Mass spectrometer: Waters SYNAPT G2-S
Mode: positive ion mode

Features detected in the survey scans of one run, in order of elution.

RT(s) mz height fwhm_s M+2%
719 621.446 3.1e2 9 -
719 667.452 3.0e2 8 -
720 445.264 8.2e2 55 -
720 903.727 3.7e2 16 -
720 908.707 3.6e2 20 -
720 705.545 2.8e2 20 -
721 820.633 3.5e2 13 -
721 883.701 3.2e2 19 -
721 363.309 2.9e2 9 -
722 789.641 6.4e2 14 -
722 891.668 4.6e2 33 -
722 776.619 3.6e2 30 -
722 855.685 3.4e2 17 -
722 816.588 3.3e2 4 -
723 843.664 3.2e2 11 -
723 756.639 3.2e2 10 -
723 863.645 2.8e2 13 -
724 815.650 6.4e2 25 -
724 808.741 5.2e2 22 -
724 897.723 4.7e2 20 -
724 742.620 3.8e2 12 -
724 794.596 3.3e2 11 -
724 733.546 3.2e2 7 -
724 606.467 3.0e2 23 -
724 847.702 2.9e2 16 -
724 418.264 2.9e2 12 -
725 506.316 6.4e2 74 -
725 395.167 4.7e2 27 -
725 550.347 4.4e2 11 -
725 809.561 3.8e2 18 -
725 696.583 3.4e2 4 -
725 698.591 3.2e2 13 -
725 878.812 3.0e2 12 -
725 356.077 2.9e2 14 -
726 368.424 5.6e2 8 -
726 489.283 4.9e2 19 -
726 841.663 4.7e2 15 -
726 898.775 4.7e2 49 -
726 788.630 4.7e2 11 -
726 829.725 4.7e2 21 -
726 734.535 4.0e2 18 -
726 900.801 3.5e2 10 -
726 771.554 3.4e2 18 -
726 614.483 3.1e2 25 -
726 783.724 3.0e2 40 -
726 337.103 2.9e2 22 -
726 839.657 2.9e2 35 -
726 857.683 2.8e2 13 -
728 441.297 1.3e3 46 -
728 810.751 8.0e2 23 -
728 793.591 7.8e2 14 -
728 601.434 5.8e2 54 -
728 871.704 5.8e2 10 -
728 537.487 5.6e2 30 -
728 846.699 5.2e2 21 -
728 436.036 4.8e2 36 -
728 823.754 4.5e2 14 -
728 742.612 4.2e2 11 -
728 902.723 4.0e2 43 -
728 819.633 3.9e2 18 -
728 676.521 3.7e2 13 -
728 383.314 3.3e2 16 -
728 577.517 3.3e2 48 -
728 563.500 3.3e2 6 -
728 642.526 3.1e2 9 -
728 458.274 3.1e2 34 -
728 762.565 3.0e2 11 -
728 309.279 2.8e2 20 -
728 815.593 2.8e2 8 -
728 693.492 2.8e2 23 -
728 700.518 2.8e2 13 -
729 751.570 1.0e3 14 -
729 365.135 6.5e2 6 -
729 533.310 5.6e2 65 -
729 810.570 3.4e2 15 -
729 131.064 3.2e2 29 -
729 877.802 3.2e2 23 -
729 768.711 3.1e2 19 -
729 748.598 2.8e2 16 -
730 775.608 5.9e2 20 -
730 705.509 5.6e2 12 -
730 846.704 5.1e2 36 -
730 870.721 4.8e2 21 -
730 920.713 3.3e2 21 -
730 681.576 3.2e2 7 -
731 691.490 1.2e3 15 -
731 842.667 5.1e2 25 -
731 921.725 5.1e2 21 -
731 774.609 4.5e2 24 -
731 790.583 4.5e2 9 -
731 706.500 4.0e2 19 -
731 627.434 3.6e2 19 -
731 354.287 3.5e2 11 -
731 946.743 3.2e2 10 -
731 732.501 3.2e2 8 -
731 920.739 2.9e2 12 -
731 133.064 2.9e2 45 -
732 675.515 7.3e2 15 -
732 859.712 6.6e2 15 -
732 783.599 5.0e2 29 -
732 670.558 5.0e2 17 -
732 577.440 4.7e2 12 -
732 719.514 4.6e2 23 -
732 726.539 3.9e2 12 -
732 621.453 3.9e2 12 -
732 351.141 3.7e2 76 -
732 735.539 3.7e2 15 -
732 856.739 3.5e2 33 -
732 762.575 3.4e2 10 -
733 776.534 4.8e2 43 -
733 782.712 4.4e2 10 -
734 797.741 5.1e2 56 -
734 752.572 4.7e2 14 -
734 593.596 4.2e2 13 -
734 739.574 4.0e2 52 -
734 900.788 3.2e2 14 -
735 827.633 4.2e2 10 -
735 689.474 3.5e2 7 -
735 150.113 3.0e2 32 -
735 872.759 2.9e2 9 -
735 363.310 2.8e2 5 -
735 665.386 2.8e2 38 -
736 689.531 4.7e2 9 -
736 778.573 4.5e2 26 -
736 187.144 4.1e2 47 -
736 717.501 3.9e2 25 -
736 747.545 3.5e2 13 -
736 728.604 3.4e2 24 -
736 868.674 3.0e2 6 -
736 667.456 2.8e2 14 -
737 782.559 4.6e2 14 -
737 621.369 4.2e2 5 -
737 869.686 3.6e2 16 -
737 816.595 2.8e2 7 -
737 745.599 2.8e2 16 -
738 897.724 5.8e2 24 -
738 761.560 4.9e2 23 -
738 855.734 4.4e2 33 -
738 354.284 3.8e2 36 -
738 857.716 3.6e2 9 -
738 905.682 3.6e2 5 -
738 842.685 3.5e2 15 -
738 693.528 3.4e2 26 -
738 731.579 3.3e2 31 -
738 865.678 3.1e2 45 -
738 813.689 3.0e2 8 -
739 817.659 8.1e2 26 -
740 539.381 9.5e2 15 -
740 872.716 5.8e2 35 -
740 820.646 4.9e2 44 -
740 919.699 4.6e2 10 -
740 811.760 4.4e2 18 -
740 903.735 3.4e2 24 -
740 398.990 3.4e2 18 -
741 523.411 7.7e2 5 -
741 876.707 5.0e2 19 -
741 512.416 3.6e2 44 -
741 512.378 3.6e2 42 -
741 883.711 3.3e2 9 -
741 418.264 2.8e2 32 -
742 829.671 7.2e2 11 -
742 857.696 6.5e2 20 -
742 105.954 2.9e2 15 -
742 821.741 2.8e2 33 -
744 796.736 1.3e3 8 -
744 822.754 1.1e3 9 -
744 509.323 1.1e3 23 -
744 836.769 8.6e2 10 -
744 876.800 8.4e2 18 -
744 871.712 8.1e2 18 -
744 844.689 7.8e2 7 -
744 523.471 7.8e2 5 -
744 832.685 7.7e2 15 -
744 551.503 6.9e2 19 -
744 829.722 6.9e2 5 -
744 815.652 6.7e2 15 -
744 838.784 6.2e2 21 -
744 782.723 6.0e2 21 -
744 808.732 5.8e2 8 -
744 469.328 5.8e2 8 -
744 550.342 5.6e2 56 -
744 902.814 5.6e2 16 -
744 825.776 5.5e2 9 -
744 326.378 5.1e2 34 -
744 768.700 5.1e2 17 -
744 799.680 4.9e2 16 -
744 351.100 4.8e2 11 -
744 846.688 4.7e2 9 -
744 860.712 4.6e2 27 -
744 621.448 4.5e2 17 -
744 834.754 4.4e2 61 -
744 870.703 4.2e2 46 -
744 442.298 4.1e2 8 -
744 920.699 4.1e2 8 -
744 766.655 4.0e2 21 -
744 853.721 3.9e2 33 -
744 881.757 3.8e2 25 -
744 677.475 3.2e2 15 -
744 814.687 3.2e2 11 -
744 797.625 3.0e2 25 -
744 334.338 3.0e2 46 -
744 565.517 2.8e2 21 -
745 638.481 5.0e2 33 -
745 761.569 4.7e2 9 -
745 864.674 3.9e2 19 -
745 804.653 3.6e2 17 -
745 810.740 3.0e2 21 -
745 734.530 2.8e2 7 -
745 313.186 2.8e2 23 -
746 536.165 3.0e3 8 43
746 770.561 5.1e2 53 -
746 281.051 5.0e2 4 -
746 663.460 3.8e2 11 -
746 841.727 3.5e2 21 -
746 312.362 3.3e2 58 -
746 483.218 3.2e2 24 -
746 831.666 2.9e2 8 -
747 131.064 4.4e2 17 -
747 856.727 3.9e2 18 -
747 900.796 3.9e2 33 -
748 689.475 8.1e2 8 -
748 816.644 3.8e2 11 -
748 635.489 3.1e2 10 -
748 714.581 2.8e2 20 -
749 430.389 4.9e2 28 -
749 733.508 4.1e2 14 -
749 577.515 3.9e2 18 -
749 556.441 3.6e2 32 -
749 704.542 2.8e2 12 -
749 172.095 2.8e2 39 -
750 858.701 5.1e2 15 -
750 439.194 4.3e2 22 -
750 794.709 4.2e2 13 -
750 761.603 4.1e2 32 -
750 813.599 4.0e2 23 -
750 745.591 3.3e2 14 -
750 811.580 2.9e2 23 -
751 789.643 5.9e2 15 -
751 476.408 4.6e2 5 -
751 339.053 4.5e2 33 -
751 614.484 3.6e2 15 -
751 787.589 3.5e2 29 -
751 782.605 3.3e2 6 -
751 921.714 3.1e2 14 -
751 856.681 3.1e2 34 -
751 775.626 2.9e2 22 -
751 780.702 2.9e2 35 -
752 505.183 8.2e2 43 -
752 577.335 5.7e2 54 -
752 538.364 5.4e2 11 -
752 814.577 3.2e2 11 -
752 133.064 3.1e2 8 -
752 818.598 3.0e2 6 -
752 539.358 2.8e2 6 -
752 787.676 2.8e2 16 -
752 712.604 2.8e2 20 -
753 733.535 5.6e2 42 -
753 919.714 4.3e2 23 -
753 526.431 3.9e2 40 -
753 689.534 3.6e2 17 -
754 820.630 4.8e2 8 -
754 738.568 4.0e2 26 -
754 827.641 4.0e2 18 -
754 255.065 3.5e2 58 -
754 714.589 3.5e2 30 -
754 173.078 3.0e2 26 -
754 715.486 2.9e2 22 -
754 672.540 2.8e2 9 -
755 658.511 3.1e2 33 -
755 742.617 3.0e2 11 -
756 816.591 1.1e3 16 -
756 649.481 9.8e2 21 -
756 817.666 8.3e2 12 -
756 796.737 7.8e2 36 -
756 801.634 4.5e2 71 -
756 774.538 4.2e2 13 -
756 891.667 4.0e2 27 -
756 825.694 3.7e2 10 -
756 727.542 3.6e2 42 -
756 731.523 3.3e2 29 -
756 761.609 3.3e2 12 -
756 856.742 3.1e2 12 -
757 633.504 4.6e2 29 -
757 645.457 4.0e2 8 -
757 273.169 3.5e2 13 -
757 822.763 3.3e2 9 -
757 790.582 3.1e2 20 -
757 776.582 2.9e2 9 -
758 638.606 1.6e3 7 -
758 780.591 8.3e2 12 -
758 696.570 4.7e2 14 -
758 717.560 3.3e2 19 -
758 231.251 3.1e2 20 -
760 845.698 1.1e3 50 -
760 578.659 9.6e2 14 -
760 869.696 8.8e2 27 -
760 538.358 8.6e2 26 -
760 831.686 6.7e2 15 -
760 817.592 6.4e2 10 -
760 823.756 6.3e2 22 -
760 841.665 6.3e2 32 -
760 717.510 6.1e2 20 -
760 919.702 6.1e2 22 -
760 537.490 5.6e2 8 -
760 871.730 5.1e2 30 -
760 841.723 4.7e2 32 -
760 809.737 4.7e2 18 -
760 855.678 4.6e2 47 -
760 857.711 4.3e2 10 -
760 667.453 4.1e2 6 -
760 789.622 4.1e2 11 -
760 726.538 3.9e2 9 -
760 442.301 3.7e2 21 -
760 550.414 3.7e2 17 -
760 790.642 3.7e2 48 -
760 683.512 3.6e2 36 -
760 628.549 3.6e2 32 -
760 792.706 3.5e2 29 -
760 828.703 3.4e2 8 -
760 700.571 3.4e2 18 -
760 414.268 3.4e2 25 -
760 732.496 3.2e2 7 -
760 627.427 3.2e2 12 -
760 704.549 3.1e2 20 -
760 899.775 3.0e2 18 -
760 785.566 2.9e2 33 -
760 488.395 2.9e2 13 -
760 430.242 2.8e2 13 -
760 903.819 2.8e2 10 -
761 489.209 8.7e2 102 -
761 694.632 5.7e2 23 -
761 720.520 4.2e2 29 -
761 702.533 4.0e2 24 -
761 684.572 3.0e2 17 -
762 719.519 8.5e2 17 -
762 717.502 7.9e2 12 -
762 732.506 7.4e2 36 -
762 701.528 4.8e2 19 -
762 781.593 4.3e2 14 -
762 121.040 4.3e2 6 -
762 1084.806 4.3e2 9 -
762 706.505 3.4e2 11 -
762 792.597 3.3e2 18 -
762 827.624 3.3e2 45 -
762 552.505 3.2e2 34 -
763 832.693 5.0e2 17 -
763 703.544 5.0e2 15 -
763 747.566 4.1e2 9 -
763 820.652 4.0e2 14 -
763 557.410 3.7e2 61 -
763 839.286 3.2e2 49 -
763 363.311 3.1e2 25 -
763 635.491 2.9e2 37 -
764 1014.766 5.1e2 18 -
764 583.405 4.4e2 32 -
764 663.457 4.3e2 14 -
764 535.469 3.8e2 12 -
764 827.651 3.3e2 11 -
764 921.720 3.2e2 8 -
764 850.771 3.0e2 10 -
764 556.439 2.9e2 27 -
765 776.535 4.2e2 42 -
765 830.680 2.9e2 29 -
766 803.650 7.5e2 18 -
766 649.474 6.4e2 24 -
766 638.481 5.3e2 21 -
766 718.509 5.0e2 8 -
766 561.357 4.2e2 7 -
766 817.601 3.8e2 8 -
766 701.538 3.0e2 5 -
766 696.581 2.9e2 13 -
766 710.592 2.9e2 23 -
767 258.279 6.9e2 21 -
767 897.732 5.0e2 19 -
767 761.572 4.6e2 10 -
767 301.075 4.1e2 32 -
767 489.281 3.7e2 8 -
767 746.546 3.3e2 11 -
767 512.413 3.0e2 7 -
767 705.489 3.0e2 7 -
768 1040.779 8.3e2 15 -
768 489.212 6.0e2 7 -
768 695.637 5.1e2 13 -
768 748.557 4.3e2 14 -
768 830.667 4.1e2 27 -
768 760.556 4.0e2 11 -
768 787.608 3.4e2 13 -
768 727.545 3.2e2 6 -
768 835.755 2.8e2 22 -
769 782.716 5.1e2 7 -
769 816.657 3.8e2 32 -
769 782.583 3.3e2 16 -
769 484.254 3.3e2 19 -
769 350.254 3.3e2 23 -
769 877.800 3.1e2 35 -
769 703.552 2.9e2 7 -
769 884.715 2.8e2 13 -
770 733.544 7.5e2 5 -
770 495.352 5.3e2 29 -
770 829.678 4.9e2 10 -
